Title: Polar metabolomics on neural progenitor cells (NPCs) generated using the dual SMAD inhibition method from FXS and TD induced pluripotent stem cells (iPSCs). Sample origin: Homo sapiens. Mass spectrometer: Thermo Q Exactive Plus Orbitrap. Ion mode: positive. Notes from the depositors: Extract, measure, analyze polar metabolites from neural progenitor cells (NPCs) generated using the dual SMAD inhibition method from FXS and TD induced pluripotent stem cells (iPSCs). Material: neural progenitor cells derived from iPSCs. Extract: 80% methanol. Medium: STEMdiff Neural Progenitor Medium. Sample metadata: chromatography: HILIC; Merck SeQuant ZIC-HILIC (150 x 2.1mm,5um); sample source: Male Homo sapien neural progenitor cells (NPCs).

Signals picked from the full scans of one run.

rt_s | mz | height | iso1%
692 | 255.232 | 3.4e4 | -
692 | 278.211 | 3.1e4 | -
693 | 228.196 | 3.8e4 | -
694 | 424.102 | 6.8e5 | 17
694 | 446.084 | 2.0e5 | -
694 | 116.053 | 5.6e4 | -
696 | 115.087 | 3.4e5 | -
696 | 117.074 | 1.2e5 | -
696 | 300.892 | 1.0e5 | -
696 | 205.004 | 7.2e4 | -
696 | 544.457 | 4.3e4 | -
696 | 379.916 | 4.0e4 | -
696 | 207.138 | 3.8e4 | -
697 | 132.077 | 4.7e5 | -
697 | 239.106 | 2.6e5 | -
697 | 369.249 | 2.6e5 | -
697 | 185.129 | 2.5e5 | -
697 | 111.075 | 4.8e4 | -
697 | 273.189 | 4.6e4 | -
697 | 125.060 | 3.7e4 | -
699 | 328.057 | 1.0e5 | -
699 | 184.133 | 3.9e4 | -
699 | 113.060 | 3.8e4 | -
699 | 164.107 | 3.5e4 | -
699 | 238.167 | 3.2e4 | -
700 | 306.075 | 2.9e5 | -
700 | 137.984 | 5.9e4 | -
700 | 196.126 | 3.7e4 | -
702 | 466.113 | 8.8e4 | -
702 | 221.017 | 8.1e4 | -
702 | 322.965 | 4.9e4 | -
702 | 370.253 | 4.8e4 | -
702 | 81.070 | 4.6e4 | -
702 | 83.050 | 4.4e4 | -
702 | 226.180 | 3.8e4 | -
702 | 212.105 | 3.7e4 | -
702 | 133.086 | 3.6e4 | -
702 | 175.131 | 3.6e4 | -
702 | 126.103 | 3.0e4 | -
703 | 122.060 | 4.1e4 | -
703 | 156.991 | 3.4e4 | -
705 | 357.249 | 1.7e5 | -
705 | 359.916 | 4.2e4 | -
705 | 178.098 | 3.7e4 | -
705 | 198.124 | 3.4e4 | -
705 | 123.051 | 3.3e4 | -
705 | 186.008 | 3.1e4 | -
706 | 189.135 | 1.7e5 | -
706 | 262.907 | 1.4e5 | -
706 | 226.123 | 5.1e4 | -
706 | 169.122 | 4.5e4 | -
706 | 150.103 | 4.5e4 | -
706 | 108.081 | 4.4e4 | -
707 | 179.129 | 9.0e4 | -
707 | 131.053 | 3.8e4 | -
709 | 142.061 | 5.0e4 | -
709 | 187.097 | 3.9e4 | -
710 | 138.066 | 1.4e5 | -
710 | 150.027 | 4.6e4 | -
710 | 161.082 | 3.3e4 | -
712 | 250.038 | 2.1e5 | -
712 | 545.983 | 1.1e5 | -
712 | 197.008 | 5.3e4 | -
712 | 182.118 | 5.2e4 | -
712 | 388.181 | 4.9e4 | -
712 | 389.345 | 4.2e4 | -
712 | 169.086 | 3.8e4 | -
712 | 275.175 | 3.8e4 | -
712 | 123.060 | 3.2e4 | -
712 | 196.118 | 3.0e4 | -
713 | 598.068 | 8.8e4 | -
713 | 422.036 | 7.4e4 | -
713 | 120.056 | 4.6e4 | -
713 | 115.051 | 3.9e4 | -
713 | 302.196 | 3.6e4 | -
713 | 352.055 | 3.3e4 | -
715 | 405.010 | 1.7e5 | -
715 | 586.994 | 7.1e4 | -
715 | 567.963 | 4.7e4 | -
715 | 173.129 | 4.6e4 | -
715 | 643.944 | 4.6e4 | -
715 | 212.106 | 4.3e4 | -
715 | 171.157 | 4.1e4 | -
715 | 278.211 | 3.3e4 | -
715 | 254.175 | 3.2e4 | -
716 | 523.998 | 5.3e5 | 13
716 | 563.978 | 9.3e4 | -
716 | 198.001 | 5.2e4 | -
716 | 625.006 | 4.8e4 | -
716 | 153.066 | 4.4e4 | -
716 | 186.149 | 4.2e4 | -
717 | 603.025 | 9.1e4 | -
717 | 100.025 | 5.3e4 | -
717 | 114.128 | 4.8e4 | -
717 | 209.117 | 3.6e4 | -
719 | 161.129 | 1.3e5 | -
719 | 227.128 | 3.6e4 | -
720 | 243.158 | 1.2e5 | -
720 | 215.154 | 7.4e4 | -
720 | 197.129 | 4.7e4 | -
